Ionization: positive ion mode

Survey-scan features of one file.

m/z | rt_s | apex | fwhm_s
586.528 | 1005 | 2.8e1 | 6
585.496 | 1005 | 2.6e1 | 5
703.692 | 1005 | 1.5e1 | 7
537.922 | 1005 | 1.1e1 | 4
614.171 | 1005 | 1.1e1 | 3
588.554 | 1005 | 3.6e1 | 7
589.547 | 1005 | 3.3e1 | 10
625.205 | 1005 | 3.0e1 | 7
577.544 | 1005 | 2.9e1 | 8
471.321 | 1005 | 2.6e1 | 5
654.597 | 1005 | 2.6e1 | 5
682.618 | 1005 | 2.4e1 | 8
616.141 | 1005 | 2.3e1 | 5
708.738 | 1005 | 1.5e1 | 7
567.563 | 1006 | 4.3e1 | 15
676.671 | 1006 | 4.2e1 | 14
672.636 | 1006 | 4.2e1 | 26
574.518 | 1006 | 3.5e1 | 3
601.544 | 1006 | 3.3e1 | 5
546.496 | 1006 | 2.7e1 | 6
707.712 | 1006 | 2.1e1 | 4
494.475 | 1006 | 2.0e1 | 4
545.483 | 1006 | 1.9e1 | 6
498.896 | 1006 | 1.7e1 | 5
624.645 | 1006 | 4.5e1 | 5
630.587 | 1006 | 3.9e1 | 6
690.671 | 1006 | 3.6e1 | 4
443.333 | 1006 | 3.0e1 | 13
633.623 | 1006 | 3.0e1 | 3
661.636 | 1006 | 2.7e1 | 9
728.688 | 1006 | 2.2e1 | 12
401.929 | 1006 | 1.7e1 | 5
603.403 | 1006 | 1.7e1 | 3
509.479 | 1006 | 1.7e1 | 7
710.638 | 1006 | 1.6e1 | 4
470.472 | 1006 | 1.3e1 | 5
568.581 | 1007 | 5.5e1 | 6
430.916 | 1007 | 2.8e1 | 11
362.922 | 1007 | 2.6e1 | 12
587.520 | 1007 | 2.6e1 | 7
573.504 | 1007 | 2.1e1 | 5
542.569 | 1007 | 2.1e1 | 7
338.341 | 1007 | 1.9e1 | 3
581.584 | 1007 | 3.4e1 | 5
642.596 | 1007 | 3.0e1 | 4
729.706 | 1007 | 1.9e1 | 4
584.618 | 1007 | 1.8e1 | 4
514.536 | 1007 | 1.5e1 | 20
595.596 | 1008 | 4.4e1 | 14
605.586 | 1008 | 4.2e1 | 8
692.698 | 1008 | 4.1e1 | 12
628.578 | 1008 | 3.3e1 | 5
612.632 | 1008 | 2.9e1 | 5
469.932 | 1008 | 2.6e1 | 6
355.277 | 1008 | 2.5e1 | 19
561.517 | 1008 | 2.1e1 | 8
392.294 | 1008 | 2.1e1 | 4
684.639 | 1008 | 2.0e1 | 7
615.133 | 1008 | 1.9e1 | 2
566.862 | 1008 | 1.5e1 | 6
600.543 | 1008 | 3.5e1 | 16
702.689 | 1008 | 2.8e1 | 4
589.545 | 1008 | 2.6e1 | 5
186.146 | 1008 | 1.4e1 | 4
562.523 | 1009 | 4.5e1 | 7
607.592 | 1009 | 4.2e1 | 4
524.517 | 1009 | 4.2e1 | 7
129.987 | 1009 | 3.4e1 | 4
553.554 | 1009 | 3.0e1 | 5
526.523 | 1009 | 2.9e1 | 3
649.635 | 1009 | 2.7e1 | 3
627.558 | 1009 | 2.3e1 | 8
521.482 | 1009 | 1.8e1 | 7
505.440 | 1009 | 1.4e1 | 6
274.169 | 1009 | 1.2e1 | 5
229.142 | 1009 | 3.7e1 | 5
487.354 | 1009 | 2.7e1 | 4
549.512 | 1009 | 2.1e1 | 5
653.585 | 1009 | 1.9e1 | 3
365.889 | 1009 | 1.4e1 | 7
766.722 | 1009 | 1.1e1 | 4
569.573 | 1010 | 3.0e1 | 4
647.630 | 1010 | 3.0e1 | 5
506.470 | 1010 | 1.5e1 | 10
326.874 | 1010 | 1.4e1 | 5
545.474 | 1010 | 1.4e1 | 4
590.567 | 1010 | 5.2e1 | 8
647.617 | 1010 | 3.0e1 | 11
656.599 | 1010 | 2.9e1 | 5
103.957 | 1010 | 2.1e1 | 9
102.087 | 1010 | 1.9e1 | 7
511.500 | 1010 | 1.5e1 | 5
685.632 | 1010 | 1.4e1 | 4
576.540 | 1011 | 5.1e1 | 15
535.495 | 1011 | 3.1e1 | 8
547.499 | 1011 | 2.2e1 | 5
338.340 | 1011 | 1.7e1 | 7
681.695 | 1011 | 1.5e1 | 6
304.302 | 1011 | 1.4e1 | 9
673.892 | 1011 | 1.1e1 | 6
